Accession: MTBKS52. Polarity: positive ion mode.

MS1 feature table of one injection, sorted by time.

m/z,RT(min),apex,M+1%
155.991,18.04,2.2e1,-
131.972,18.05,2.3e1,-
125.472,18.05,2.0e1,-
572.682,18.05,1.8e1,-
206.436,18.05,1.7e1,-
174.455,18.05,1.5e1,-
117.961,18.05,1.4e1,-
607.654,18.05,1.4e1,-
241.389,18.05,9.9e0,-
137.989,18.05,1.2e1,-
232.953,18.05,1.2e1,-
293.845,18.06,3.5e1,-
134.476,18.06,1.5e1,-
500.773,18.06,1.3e1,-
136.459,18.06,1.3e1,-
416.739,18.06,1.1e1,-
103.956,18.06,1.0e1,-
351.863,18.06,1.0e1,-
648.597,18.06,9.1e0,-
415.749,18.07,1.8e1,-
431.742,18.07,1.1e1,-
185.959,18.08,2.9e1,-
412.747,18.08,1.8e1,-
299.849,18.09,1.0e1,-
310.846,18.10,4.7e1,-
145.935,18.10,2.9e1,-
117.963,18.10,1.7e1,-
369.749,18.10,1.3e1,-
140.995,18.10,9.1e0,-
249.388,18.10,2.1e1,-
537.695,18.10,9.0e0,-
259.890,18.11,2.6e1,-
363.785,18.11,2.5e1,-
194.919,18.11,1.3e1,-
220.880,18.11,1.0e1,-
165.449,18.13,4.7e1,-
276.892,18.13,2.0e1,-
382.790,18.13,1.1e1,-
166.449,18.13,1.0e1,-
310.851,18.14,4.1e1,-
143.962,18.14,3.1e1,-
385.828,18.14,3.0e1,-
149.951,18.15,1.9e1,-
414.749,18.16,4.4e1,-
144.980,18.16,2.3e1,-
455.763,18.16,1.5e1,-
339.847,18.16,1.5e1,-
195.916,18.16,1.5e1,-
247.871,18.16,1.4e1,-
115.967,18.16,4.7e1,-
363.793,18.16,3.1e1,-
144.934,18.16,1.6e1,-
334.872,18.17,4.5e1,-
408.782,18.17,3.5e1,-
263.869,18.17,3.0e1,-
453.776,18.17,2.0e1,-
158.009,18.17,9.1e0,-
109.022,18.17,9.1e0,-
145.932,18.18,3.4e1,-
236.945,18.18,1.8e1,-
291.865,18.18,1.6e1,-
361.795,18.18,1.4e1,-
125.967,18.18,1.3e1,-
294.848,18.18,1.2e1,-
288.882,18.18,1.0e1,-
420.790,18.18,9.1e0,-
304.887,18.19,2.2e1,-
244.864,18.19,1.5e1,-
532.699,18.19,1.0e1,-
134.478,18.19,1.0e1,-
256.893,18.20,2.2e1,-
311.850,18.20,1.7e1,-
112.019,18.20,1.6e1,-
259.894,18.21,2.4e1,-
153.943,18.21,1.1e1,-
184.989,18.21,1.8e1,-
157.977,18.21,9.1e0,-
101.967,18.21,9.1e0,-
260.886,18.22,1.1e1,-
234.947,18.25,4.5e1,-
112.961,18.25,3.1e1,-
144.938,18.25,1.7e1,-
244.872,18.26,2.2e1,-
143.964,18.27,4.3e1,-
117.940,18.27,2.8e1,-
247.861,18.27,1.0e1,-
242.891,18.27,8.9e0,-
285.898,18.27,8.9e0,-
140.957,18.28,1.5e1,-
131.931,18.28,1.3e1,-
415.753,18.29,1.2e1,-
112.017,18.29,1.1e1,-
118.946,18.30,2.9e1,-
110.020,18.31,1.6e1,-
410.773,18.31,1.5e1,-
112.959,18.32,2.5e1,-
140.999,18.32,1.2e1,-
115.969,18.32,3.2e1,-
235.875,18.32,1.7e1,-
236.946,18.32,1.4e1,-
310.848,18.33,3.9e1,-
263.864,18.33,3.1e1,-
153.945,18.33,1.5e1,-
154.969,18.35,2.7e1,-
184.989,18.37,1.4e1,-
263.869,18.38,2.9e1,-
159.967,18.38,4.9e1,-
111.972,18.38,3.6e1,-
100.507,18.39,1.1e1,-
145.933,18.40,4.2e1,-
363.795,18.41,1.6e1,-
410.772,18.42,9.1e0,-
144.937,18.42,9.1e0,-
303.879,18.43,1.5e1,-
111.970,18.46,2.5e1,-
263.863,18.46,2.5e1,-
334.872,18.46,1.5e1,-
235.873,18.47,1.7e1,-
137.969,18.47,1.0e1,-
163.946,18.49,1.1e1,-
186.961,18.51,3.7e1,-
143.961,18.52,4.9e1,-
259.882,18.52,1.5e1,-
126.966,18.52,9.1e0,-
112.961,18.53,1.7e1,-
236.940,18.53,1.2e1,-
145.931,18.54,4.0e1,-
154.974,18.54,2.1e1,-
117.936,18.54,4.6e1,-
412.751,18.54,1.1e1,-
135.944,18.55,2.1e1,-
287.899,18.55,1.3e1,-
184.988,18.55,1.1e1,-
116.945,18.56,1.0e1,-
100.933,18.57,2.3e1,-
338.844,18.57,1.9e1,-
107.954,18.59,1.8e1,-
293.844,18.59,1.4e1,-
140.966,18.59,1.2e1,-
142.965,18.60,3.4e1,-
310.853,18.60,1.7e1,-
193.924,18.61,2.9e1,-
107.951,18.63,2.3e1,-
258.887,18.64,4.6e1,-
135.947,18.65,3.4e1,-
414.744,18.65,2.4e1,-
408.786,18.65,1.8e1,-
193.923,18.68,2.8e1,-
156.969,18.68,9.1e0,-
186.958,18.69,3.8e1,-
126.960,18.69,1.3e1,-
139.967,18.70,3.4e1,-
145.938,18.71,4.8e1,-
338.850,18.71,1.4e1,-
146.940,18.74,2.9e1,-
262.859,18.75,1.2e1,-
408.789,18.76,1.6e1,-
195.912,18.76,9.1e0,-
143.959,18.76,4.8e1,-
310.848,18.77,1.1e1,-
139.962,18.80,2.4e1,-
195.918,18.81,1.2e1,-
182.960,18.81,1.0e1,-
146.944,18.81,2.5e1,-
111.971,18.82,1.5e1,-
154.969,18.83,1.2e1,-
414.755,18.84,1.2e1,-
101.965,18.84,8.5e0,-
338.841,18.86,1.4e1,-
146.941,18.87,3.8e1,-
143.962,18.87,3.3e1,-
159.961,18.89,1.3e1,-
116.949,18.89,1.3e1,-
195.921,18.93,1.0e1,-
145.932,18.96,4.4e1,-
135.946,18.96,3.4e1,-
186.961,18.98,2.5e1,-
100.935,18.98,2.4e1,-
139.963,18.98,2.0e1,-
241.891,18.98,1.3e1,-
139.026,19.00,1.3e1,-
193.924,19.00,1.2e1,-
135.947,19.02,4.3e1,-
408.792,19.03,1.3e1,-
163.942,19.06,2.3e1,-
145.934,19.07,4.7e1,-
111.030,19.08,9.1e0,-
235.876,19.09,1.3e1,-
195.915,19.09,1.1e1,-
258.887,19.09,1.7e1,-
107.952,19.10,2.6e1,-
193.928,19.10,1.3e1,-
101.967,19.11,8.5e0,-
139.968,19.15,1.7e1,-
263.863,19.15,1.6e1,-
159.974,19.16,1.0e1,-
143.960,19.18,3.2e1,-
186.956,19.21,2.5e1,-
263.864,19.25,1.6e1,-
139.964,19.25,1.4e1,-
135.946,19.29,3.5e1,-
182.970,19.30,1.0e1,-
263.870,19.33,1.4e1,-
149.955,19.33,1.1e1,-
156.970,19.34,1.0e1,-
408.787,19.36,1.4e1,-
101.965,19.37,1.1e1,-
163.943,19.41,1.7e1,-
107.950,19.42,2.5e1,-
195.912,19.42,9.1e0,-
193.925,19.42,1.0e1,-
111.027,19.42,9.1e0,-
149.952,19.43,1.4e1,-
